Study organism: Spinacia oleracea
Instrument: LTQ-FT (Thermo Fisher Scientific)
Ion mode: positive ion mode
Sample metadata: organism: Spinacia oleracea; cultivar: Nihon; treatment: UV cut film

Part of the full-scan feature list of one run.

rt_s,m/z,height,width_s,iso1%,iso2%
1588,551.854,1.0e4,59,-,-
1588,368.573,7.9e3,15,-,-
1588,249.206,7.9e3,17,-,-
1589,377.217,2.0e4,10,-,-
1589,781.293,1.2e4,12,-,-
1589,714.372,9.2e3,13,-,-
1591,469.354,1.7e4,56,33,-
1591,309.998,1.2e4,21,-,-
1591,825.428,1.1e4,12,-,-
1591,793.746,8.5e3,13,-,-
1593,1282.609,2.0e4,8,-,-
1593,382.030,8.3e3,88,-,-
1595,523.109,1.2e4,27,-,-
1597,308.001,1.3e4,50,-,-
1597,354.191,1.0e4,8,-,-
1597,460.715,1.0e4,17,-,-
1597,502.598,1.0e4,13,-,-
1599,541.282,1.3e4,27,-,-
1601,1123.682,3.0e4,54,67,-
1601,763.284,2.0e4,9,47,-
1601,691.066,1.9e4,27,-,-
1601,789.784,1.4e4,15,-,-
1601,394.902,1.1e4,17,-,-
1601,810.807,9.6e3,13,-,-
1603,779.280,9.8e3,9,-,-
1603,926.636,8.5e3,19,-,-
1605,236.184,2.2e4,8,-,-
1605,667.152,8.7e3,8,-,-
1605,539.602,7.9e3,42,37,-
1607,340.212,8.3e3,8,-,-
1609,1263.567,1.7e4,14,68,-
1609,552.875,1.6e4,13,-,-
1609,394.915,1.3e4,23,-,-
1609,502.617,1.2e4,27,-,-
1610,572.265,3.0e4,8,-,-
1610,691.090,2.1e4,16,-,-
1610,614.307,2.1e4,19,-,-
1610,368.589,8.9e3,14,-,-
1612,460.734,1.3e4,18,-,-
1612,425.294,1.2e4,8,-,-
1614,812.416,2.7e4,10,-,-
1614,1283.589,2.4e4,8,69,-
1614,503.338,2.0e4,10,39,-
1614,680.373,1.7e4,18,-,-
1614,957.469,1.4e4,10,-,-
1614,793.634,1.3e4,16,-,-
1614,962.470,1.0e4,8,-,-
1614,1443.709,9.1e3,8,-,-
1614,266.233,8.5e3,41,-,-
1617,789.831,1.2e4,14,-,-
1617,680.768,1.2e4,10,-,-
1617,425.301,1.1e4,12,-,-
1619,653.136,1.7e4,10,-,-
1619,921.408,1.4e4,42,-,-
1623,614.284,2.6e4,22,-,-
1623,425.278,1.7e4,16,-,-
1623,1189.565,8.5e3,12,-,-
1625,807.347,2.4e4,8,-,-
1625,971.488,2.1e4,8,56,-
1625,987.482,1.9e4,8,47,-
1625,1151.544,1.7e4,8,60,-
1625,1189.853,1.2e4,10,-,-
1625,308.001,1.1e4,19,-,-
1625,661.360,1.1e4,18,-,-
1627,552.837,1.1e4,18,-,-
1627,249.206,8.3e3,43,-,-
1629,309.998,1.2e4,30,-,-
1629,502.586,1.2e4,17,-,-
1629,368.567,8.3e3,8,-,-
1631,460.708,1.4e4,17,-,-
1633,236.184,2.7e4,17,-,-
1633,614.272,2.1e4,15,-,-
1633,425.270,1.4e4,15,-,-
1633,1103.105,9.9e3,9,-,-
1633,551.854,8.8e3,35,-,-
1633,368.569,8.0e3,21,-,-
1634,616.291,2.6e4,9,38,-
1634,1384.641,1.4e4,7,-,-
1634,1003.923,1.0e4,9,97,-
1634,378.030,8.4e3,40,-,-
1636,350.117,2.7e4,61,-,-
1636,935.283,1.5e4,7,-,-
1636,1089.515,1.2e4,9,52,-
1636,359.734,8.2e3,26,-,-
1638,541.282,1.8e4,39,-,-
1638,381.036,1.3e4,70,-,-
1638,309.998,1.2e4,22,-,-
1638,1168.557,1.1e4,8,-,-
1638,1168.410,8.8e3,8,-,-
1638,394.891,7.8e3,8,-,-
1640,1168.702,1.2e4,8,-,-
1640,552.844,9.9e3,8,-,-
1642,1139.656,1.8e4,34,66,-
1642,933.353,1.5e4,8,-,-
1642,934.780,1.0e4,11,-,-
1642,1305.091,9.5e3,16,-,-
1642,551.141,7.5e3,10,-,-
1644,1123.682,2.6e4,34,-,-
1644,1103.531,2.2e4,8,-,-
1644,1087.409,2.2e4,16,276,-
